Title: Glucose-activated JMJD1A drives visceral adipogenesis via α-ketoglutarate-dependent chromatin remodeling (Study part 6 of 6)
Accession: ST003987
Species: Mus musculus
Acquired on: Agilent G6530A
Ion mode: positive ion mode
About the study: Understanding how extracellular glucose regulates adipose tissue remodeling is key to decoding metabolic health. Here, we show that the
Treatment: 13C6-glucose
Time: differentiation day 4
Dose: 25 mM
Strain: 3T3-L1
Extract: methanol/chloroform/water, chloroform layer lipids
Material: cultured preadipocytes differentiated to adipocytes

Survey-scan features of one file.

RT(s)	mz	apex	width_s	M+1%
431	452.314	5.1e2	7	28
431	130.087	3.2e2	34	-
431	343.281	2.6e2	6	-
432	535.397	5.6e2	7	72
432	408.369	4.3e2	7	-
432	550.380	9.1e2	7	32
432	269.217	5.0e2	9	-
432	436.341	4.3e2	21	35
432	280.161	4.0e2	11	-
432	504.305	2.5e2	4	-
433	326.307	9.6e2	4	-
433	172.146	7.6e2	74	-
433	361.219	2.9e2	4	-
434	326.302	1.1e3	4	24
434	102.129	2.7e2	6	-
434	513.382	4.0e2	6	-
435	316.284	4.7e2	4	-
435	116.107	3.7e2	29	-
435	209.201	3.3e2	6	-
435	551.379	2.8e2	10	-
436	491.373	5.6e2	5	39
436	340.351	2.7e2	9	-
436	199.131	9.4e2	5	-
436	346.292	4.7e2	7	-
436	139.114	4.0e2	6	-
436	185.115	4.0e2	12	-
436	311.310	4.0e2	18	-
436	163.134	3.5e2	5	-
436	101.066	3.0e2	5	-
437	373.296	5.4e2	3	-
437	217.144	4.9e2	5	-
437	109.074	3.0e2	18	-
437	121.101	2.9e2	6	-
437	123.051	2.7e2	5	-
437	288.288	2.5e2	25	-
438	283.263	3.2e2	12	-
438	219.174	2.6e2	23	-
438	125.067	2.6e2	3	-
438	270.278	4.7e2	6	-
439	430.386	5.6e2	6	38
439	133.085	3.0e2	12	-
440	100.112	6.0e2	11	-
440	155.109	3.3e2	23	-
440	377.229	9.4e2	5	20
440	372.258	7.8e2	4	28
440	284.290	4.2e2	4	-
440	353.266	3.4e2	5	-
440	107.074	3.3e2	15	-
441	348.310	8.3e2	4	-
441	335.296	6.2e2	5	-
441	283.271	4.5e2	4	-
441	351.320	3.0e2	6	-
441	337.303	2.8e2	9	-
442	425.262	5.0e2	5	-
442	448.341	4.9e2	6	-
442	416.356	4.5e2	3	-
442	401.293	3.8e2	19	-
442	107.072	3.8e2	12	-
442	376.322	3.0e2	3	-
442	336.307	2.9e2	6	-
442	452.284	2.8e2	5	-
442	316.282	6.3e2	5	-
442	239.234	4.7e2	3	-
443	371.101	6.1e2	5	-
443	127.112	2.6e2	9	-
443	508.374	7.3e2	9	39
443	361.220	2.9e2	10	-
443	163.133	2.8e2	7	-
444	400.372	3.3e2	10	-
444	448.284	3.1e2	5	-
445	510.390	5.4e2	8	-
445	256.296	4.1e2	8	-
445	228.234	3.6e2	10	-
445	127.109	3.1e2	3	-
445	256.258	2.7e2	5	-
445	256.299	4.4e2	4	-
445	584.429	2.7e2	4	-
445	115.079	2.6e2	12	-
446	303.288	5.5e2	6	-
446	269.217	5.2e2	20	-
446	127.081	2.6e2	5	-
447	199.170	2.7e2	11	-
447	538.384	6.6e2	9	36
447	283.267	4.6e2	6	-
447	249.204	2.6e2	13	-
447	228.232	2.6e2	7	-
448	199.166	2.6e2	5	-
449	282.276	5.7e2	5	-
449	183.090	3.3e2	11	-
449	205.144	2.8e2	5	-
449	129.059	2.5e2	12	-
449	374.324	4.8e2	5	-
450	360.310	4.8e2	11	-
450	377.331	3.4e2	5	-
450	107.069	2.8e2	6	-
451	339.288	5.4e2	10	-
451	265.252	3.4e2	5	-
451	270.278	3.8e2	6	-
451	114.109	2.5e2	21	-
452	280.160	3.8e2	15	-
452	308.294	2.5e2	6	-
453	408.367	1.1e3	4	30
453	311.312	4.0e2	12	-
453	130.160	1.0e3	201	-
453	434.367	3.1e2	5	-
453	343.153	2.5e2	19	-
454	237.181	3.2e2	32	-
455	127.111	3.3e2	9	-
455	436.345	3.5e2	15	41
455	372.347	3.3e2	5	-
455	139.117	3.2e2	28	-
455	145.094	2.6e2	5	-
456	392.288	4.5e2	33	-
457	225.134	3.6e2	7	-
457	228.194	1.1e3	4	-
457	290.284	6.0e2	5	-
457	358.366	4.4e2	5	-
457	244.193	3.4e2	5	-
457	127.084	3.4e2	12	-
457	431.380	3.1e2	4	-
457	854.061	2.9e2	54	-
458	312.327	7.1e2	22	-
458	172.147	5.8e2	42	-
458	111.087	4.5e2	16	-
458	208.169	4.2e2	5	-
458	430.362	3.4e2	6	-
458	101.065	3.3e2	10	-
458	116.110	3.3e2	7	-
458	227.187	3.2e2	5	-
458	209.199	2.5e2	5	-
459	315.232	5.0e2	3	-
459	385.344	4.6e2	4	-
459	109.100	3.4e2	9	-
459	362.335	3.3e2	8	-
459	168.040	2.8e2	7	-
460	417.355	9.9e2	6	31
460	269.212	4.0e2	7	-
460	416.337	3.5e2	5	-
461	273.259	4.1e2	3	-
461	382.304	3.2e2	7	-
461	296.246	3.0e2	6	-
461	381.299	7.4e2	5	-
461	406.218	4.7e2	5	-
462	467.455	4.3e2	4	-
462	207.161	3.6e2	37	-
463	393.205	5.4e2	5	23
463	172.117	4.9e2	4	-
463	436.339	3.6e2	13	-
463	308.294	2.5e2	20	-
463	328.319	6.9e2	3	-
463	387.275	5.6e2	88	-
463	203.129	2.7e2	7	-
464	248.164	2.9e2	33	-
464	145.097	2.8e2	16	-
465	300.288	6.0e2	7	-
465	285.296	3.4e2	7	-
465	188.130	2.8e2	7	-
465	196.129	2.6e2	11	-
465	283.263	6.2e2	7	-
465	552.403	5.9e2	7	36
465	396.354	3.4e2	9	-
465	241.214	3.0e2	22	-
465	122.095	2.6e2	17	-
466	401.297	3.3e2	5	-
466	183.090	3.2e2	17	-
467	360.327	3.6e2	3	-
467	130.089	3.5e2	17	-
467	464.378	3.3e2	7	-
467	414.301	6.4e2	15	44
467	334.326	5.2e2	4	-
467	463.377	3.4e2	9	-
467	147.066	2.8e2	7	-
468	244.192	1.0e3	5	-
468	315.287	2.9e2	3	-
468	431.378	2.8e2	6	-
469	142.125	3.0e2	16	-
469	575.504	3.0e2	4	-
469	198.184	2.8e2	3	-
469	125.096	2.8e2	7	-
469	430.365	2.7e2	4	-
469	237.183	3.9e2	13	-
469	402.343	3.4e2	5	-
470	105.067	6.1e2	50	-
471	199.170	3.9e2	34	-
471	168.039	2.8e2	9	-
471	168.123	2.7e2	15	-
472	404.235	3.6e2	15	-
472	357.299	3.0e2	5	-
472	425.364	2.6e2	4	-
473	129.103	7.2e2	7	-
473	114.110	4.1e2	8	-
473	272.257	3.3e2	18	-
473	144.104	3.0e2	14	-
473	448.290	2.9e2	9	-
473	362.340	2.6e2	15	-
473	174.125	5.4e2	8	-
473	269.213	5.3e2	9	-
473	387.276	5.0e2	12	-
474	628.191	5.6e2	4	49
474	360.346	3.9e2	4	-
474	302.305	3.1e2	6	-
475	343.320	7.6e2	5	29
475	414.303	6.5e2	11	-
475	105.034	2.5e2	4	-
476	436.344	4.4e2	18	-
476	127.084	3.5e2	15	-
477	407.359	4.3e2	5	-
477	297.243	2.6e2	15	-
477	388.270	2.6e2	21	-
477	298.309	6.2e2	5	32
477	111.091	4.3e2	15	-
477	163.133	3.5e2	13	-
478	341.302	3.9e2	5	-
478	111.117	3.0e2	18	-
479	359.316	1.0e3	3	-
479	174.128	4.4e2	15	-
479	125.070	2.9e2	19	-
479	101.069	4.9e2	8	-
479	389.269	4.4e2	5	-
479	133.084	3.7e2	5	-
479	420.232	3.2e2	33	-
480	109.100	3.9e2	29	-
480	112.075	3.4e2	13	-
480	172.114	3.1e2	4	-
480	285.298	2.8e2	8	-
480	536.406	2.7e2	7	-
481	339.344	5.8e2	39	-
481	296.244	4.7e2	18	-
481	280.159	4.1e2	23	-
481	255.235	3.3e2	4	-
481	142.121	3.1e2	7	-
481	255.265	2.5e2	7	-
481	448.285	3.1e2	19	-
481	423.341	2.8e2	9	-
481	125.101	2.5e2	7	-
482	311.257	8.1e2	8	-
482	365.357	4.8e2	17	-
482	595.470	4.6e2	6	46
482	538.421	4.1e2	6	-
482	383.321	3.1e2	6	-
482	219.175	3.1e2	34	-
482	127.080	2.9e2	9	-
483	373.256	2.6e2	21	-
483	129.101	8.4e2	68	-
483	269.212	4.3e2	3	-
483	326.339	2.9e2	5	-
483	203.126	2.5e2	5	-
484	253.211	2.7e2	7	-
484	226.197	2.6e2	3	-
485	494.359	5.8e2	7	36
485	401.291	3.7e2	11	-
485	225.132	4.1e2	30	-
485	282.279	3.7e2	13	-
485	283.262	3.2e2	8	-
485	122.093	3.2e2	8	-
485	185.116	2.9e2	11	-
486	372.255	8.4e2	46	-
486	776.575	3.2e2	6	-
487	556.501	6.0e2	6	-
487	207.161	3.5e2	15	-
487	142.125	2.9e2	3	-
487	854.057	2.7e2	25	-
487	425.366	2.6e2	13	-
487	554.492	7.5e2	5	-
487	553.491	7.2e2	7	-
487	555.497	4.9e2	5	-
487	521.455	3.2e2	9	-
487	385.329	3.1e2	5	-
487	362.340	2.9e2	19	-
488	436.396	5.8e2	5	42
488	172.144	5.2e2	5	-
488	558.508	3.9e2	7	-
488	462.392	3.0e2	3	-
488	241.214	2.5e2	24	-
489	1169.709	4.1e2	6	55
489	237.178	2.8e2	9	-
489	272.254	2.6e2	5	-
489	342.337	2.5e2	3	-
489	419.370	1.1e3	5	38
489	557.502	5.2e2	5	-
489	127.084	3.7e2	11	-
489	122.096	2.6e2	6	-
490	100.112	5.1e2	52	-
490	732.478	3.1e2	8	-
490	249.203	2.7e2	17	-
490	472.432	2.5e2	19	-
490	115.077	2.5e2	17	-
491	163.131	2.8e2	6	-
491	404.236	2.9e2	7	-
492	130.160	1.1e3	121	-
492	207.161	3.7e2	7	-
493	413.265	1.0e3	5	-
493	429.238	9.7e2	5	20
493	495.487	6.0e2	5	41
493	133.086	3.5e2	8	-
493	450.355	1.0e3	7	25
493	803.541	5.9e2	4	67
493	464.355	3.8e2	4	-
493	503.382	3.1e2	5	-
493	467.352	3.0e2	5	-
494	466.350	5.7e2	6	-
494	490.387	5.0e2	7	48
494	535.469	4.6e2	8	41
494	452.333	4.1e2	5	-
494	262.253	2.6e2	5	-
495	479.346	2.7e2	6	-
495	862.622	6.5e2	7	48
495	682.554	5.1e2	7	45
495	111.092	3.7e2	16	-
495	538.514	3.5e2	7	-
496	674.476	7.0e2	6	40
496	237.182	4.0e2	19	-
496	1135.703	3.9e2	7	78
496	520.507	3.0e2	6	-
497	172.148	6.6e2	9	-
497	199.170	3.5e2	11	-
497	147.067	2.9e2	5	-
497	576.497	4.1e2	11	-
497	259.191	3.8e2	5	-
497	147.064	3.8e2	9	-
497	248.165	3.0e2	20	-
497	403.354	2.6e2	5	-
497	155.109	2.5e2	33	-
498	600.495	6.9e2	10	-
498	566.506	6.1e2	7	-
498	401.341	4.6e2	7	-
498	269.212	4.6e2	15	-
498	101.065	4.1e2	15	-
498	129.054	4.0e2	7	-
498	109.075	3.6e2	11	-
498	369.349	3.4e2	3	-
499	573.485	8.8e2	13	-
499	565.499	7.9e2	6	-
499	570.517	5.1e2	4	49
499	568.510	4.9e2	5	-
499	647.509	4.5e2	6	32
499	111.045	2.6e2	6	-
499	127.109	2.5e2	19	-
499	580.432	7.5e2	5	31
499	606.451	6.5e2	8	34
499	857.516	5.3e2	7	62
499	567.504	5.1e2	6	-
499	326.339	4.6e2	8	-
499	569.511	3.3e2	6	-
499	235.167	2.8e2	38	-
500	606.445	9.1e2	7	24
500	135.102	6.5e2	103	-
500	313.271	3.9e2	11	-
500	114.108	3.7e2	25	-
500	163.133	3.1e2	12	-
500	185.117	3.0e2	9	-
500	603.501	2.9e2	2	-
500	404.235	2.8e2	21	-
500	112.075	2.8e2	8	-
500	311.308	2.7e2	7	-
501	397.331	4.3e2	5	-
501	702.211	4.2e2	4	-
501	574.499	3.8e2	6	-
501	722.532	3.3e2	10	71
501	585.486	2.5e2	9	-
501	373.258	2.8e2	21	-
501	282.280	2.7e2	4	-
501	448.288	2.5e2	23	-
502	183.091	3.7e2	7	-
502	650.469	3.1e2	9	41
502	239.149	3.0e2	4	-
502	809.002	2.5e2	10	-
503	345.335	8.2e2	5	-
503	269.216	4.2e2	6	-
503	142.126	3.8e2	3	-
503	688.495	3.0e2	11	64
503	362.348	2.8e2	5	-
503	226.195	2.6e2	17	-
503	187.128	6.8e2	93	-
503	559.518	5.6e2	5	-
503	626.512	5.3e2	12	41
503	270.279	3.9e2	9	-
503	340.292	3.8e2	10	-
503	650.478	3.6e2	7	-
503	312.262	3.2e2	8	-
503	399.342	2.8e2	7	-
504	555.506	1.2e3	5	-
504	807.997	9.0e2	228	-
504	556.509	8.3e2	7	-
504	558.517	7.9e2	7	-
504	557.512	6.8e2	5	-
504	401.338	6.7e2	5	-
504	560.521	5.0e2	5	-
504	188.130	4.1e2	5	-
504	662.475	3.4e2	8	58
504	102.128	3.4e2	11	-
505	554.502	1.1e3	6	-
505	116.107	5.5e2	25	-
505	365.361	4.0e2	4	-
505	665.481	2.5e2	7	-
505	429.369	6.1e2	5	-
505	883.530	5.3e2	12	-
505	296.242	4.8e2	25	-
505	174.126	4.6e2	20	-
505	614.512	3.3e2	3	-
